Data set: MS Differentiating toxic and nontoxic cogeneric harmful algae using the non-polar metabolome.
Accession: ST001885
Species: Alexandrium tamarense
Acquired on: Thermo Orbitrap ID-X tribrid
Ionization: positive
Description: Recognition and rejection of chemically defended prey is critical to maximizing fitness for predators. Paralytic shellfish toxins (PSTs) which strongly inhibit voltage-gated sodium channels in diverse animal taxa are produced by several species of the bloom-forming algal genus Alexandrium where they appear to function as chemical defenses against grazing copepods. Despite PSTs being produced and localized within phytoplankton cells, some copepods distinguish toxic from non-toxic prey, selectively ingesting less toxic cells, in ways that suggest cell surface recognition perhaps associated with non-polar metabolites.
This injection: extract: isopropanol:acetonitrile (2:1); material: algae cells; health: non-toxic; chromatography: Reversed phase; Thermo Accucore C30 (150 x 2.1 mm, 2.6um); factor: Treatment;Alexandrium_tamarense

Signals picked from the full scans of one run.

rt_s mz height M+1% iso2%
208 894.609 3.8e5 73 -
208 985.637 3.5e5 55 -
208 794.541 3.4e5 - -
209 780.599 2.4e6 52 8
209 654.509 2.2e6 45 10
209 371.316 7.2e5 29 -
209 922.677 6.2e5 73 37
209 876.656 3.6e5 - -
209 391.284 1.5e6 27 -
209 884.555 1.3e6 56 -
209 724.573 1.2e6 53 -
209 605.478 9.0e5 42 -
209 744.520 8.6e5 55 -
209 609.451 7.6e5 53 -
209 838.587 6.9e5 36 -
209 899.672 6.7e5 59 -
209 1590.022 4.1e5 103 -
209 856.630 4.0e5 52 -
209 691.534 3.7e5 - -
209 988.687 3.4e5 73 -
209 912.654 3.4e5 35 -
209 338.342 3.4e5 - -
210 1568.041 2.1e6 89 46
210 943.662 1.2e6 47 -
210 638.478 9.4e5 48 -
210 1164.723 8.5e5 60 15
210 624.462 8.2e5 44 -
210 788.526 6.5e5 - -
210 633.451 4.4e5 60 -
210 447.347 4.2e5 - -
210 1585.569 3.1e6 220 -
210 678.509 1.9e6 59 14
210 812.556 1.6e6 48 -
210 523.472 5.4e5 35 -
210 1976.824 4.1e5 179 -
210 572.467 4.0e5 45 -
210 1588.046 3.8e5 103 -
210 938.672 3.4e5 - -
210 620.525 3.3e5 50 -
211 938.708 7.0e5 62 22
211 1210.813 6.1e5 83 35
211 868.618 5.8e5 39 -
211 859.649 5.1e5 - -
211 646.504 4.1e5 36 -
211 313.274 3.9e5 - -
211 662.478 3.8e5 - -
211 813.635 3.6e5 - -
211 920.661 3.5e5 67 -
211 587.467 3.3e5 - -
211 792.562 3.1e6 40 -
211 789.479 2.9e6 46 11
211 766.547 1.5e6 - -
211 837.583 1.2e6 - -
211 952.687 1.2e6 64 -
211 852.635 1.2e6 52 19
211 835.568 9.2e5 - -
211 690.531 7.3e5 - -
211 793.823 4.8e5 - -
211 1571.047 4.4e5 - -
211 820.593 4.1e5 - -
212 854.602 6.7e5 62 -
212 674.536 5.3e5 - -
212 848.580 4.6e5 84 -
214 930.615 7.3e5 75 -
214 842.577 1.8e6 81 -
214 767.542 7.2e5 - -
214 736.593 6.5e5 - -
214 1100.642 5.9e5 - -
215 173.448 2.3e6 - -
215 858.573 9.8e5 - -
215 770.593 9.3e5 - -
215 490.447 3.0e6 31 -
215 1674.236 2.5e6 103 72
215 1783.921 8.3e5 - -
215 809.038 6.6e5 - -
215 203.781 6.3e5 - -
215 203.780 6.0e5 - -
216 173.449 1.8e6 - -
216 807.574 1.2e6 - -
216 883.533 1.1e6 84 -
216 1851.283 6.6e5 - -
216 822.286 6.3e5 - -
216 814.343 4.0e5 - -
216 812.604 1.5e6 40 -
216 808.049 1.3e6 - -
216 821.271 1.3e6 - -
217 631.433 1.5e6 47 -
217 869.601 1.4e6 - -
217 813.607 1.2e6 - -
217 905.515 8.5e5 - -
217 335.258 6.8e5 - -
217 873.607 6.8e5 - -
217 654.509 1.6e6 - -
217 907.558 6.6e5 - -
218 770.578 2.3e6 52 12
218 908.562 8.3e5 - -
218 563.467 6.3e5 - -
219 907.609 9.5e5 73 -
219 1472.015 4.7e5 - -
219 777.598 4.6e5 - -
